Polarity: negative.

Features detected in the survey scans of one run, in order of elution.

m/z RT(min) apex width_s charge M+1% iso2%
179.109 5.42 3.9e1 5 - - -
484.068 5.42 3.6e1 6 - - -
135.123 5.42 8.1e0 4 - - -
501.158 5.43 4.8e1 5 - - -
577.157 5.43 1.1e1 5 - - -
955.302 5.43 9.1e0 7 - - -
1237.309 5.44 1.8e1 3 - - -
738.082 5.44 1.8e1 4 - - -
307.087 5.44 1.7e1 3 - - -
743.078 5.44 1.5e1 3 - - -
537.324 5.44 1.5e1 3 - - -
595.172 5.44 1.5e1 5 - - -
708.116 5.45 3.2e1 2 1 48 -
367.112 5.45 2.7e1 2 - - -
808.028 5.45 2.2e1 5 - - -
469.206 5.45 1.7e1 6 - - -
349.095 5.45 1.6e1 4 - - -
103.922 5.45 1.3e1 11 - - -
535.317 5.45 3.5e1 6 - - -
162.986 5.45 1.5e1 10 - - -
611.111 5.45 1.3e1 2 - - -
134.991 5.45 1.0e1 3 - - -
409.199 5.46 1.9e1 4 - - -
753.268 5.46 8.1e0 2 - - -
660.273 5.47 1.7e1 4 - - -
593.326 5.48 1.4e1 3 - - -
645.264 5.48 6.3e0 4 - - -
178.983 5.49 1.4e1 16 - - -
102.952 5.51 2.9e1 46 - - -
190.936 5.51 1.0e1 4 - - -
788.250 5.51 9.3e0 5 - - -
162.896 5.51 6.1e0 4 - - -
112.988 5.52 1.2e1 4 - - -
125.099 5.53 2.0e1 3 - - -
183.025 5.53 1.3e1 4 - - -
619.330 5.53 1.2e1 5 - - -
544.187 5.53 7.1e0 4 - - -
535.326 5.54 3.9e1 4 - - -
945.322 5.55 6.1e0 6 - - -
257.125 5.55 5.4e0 5 - - -
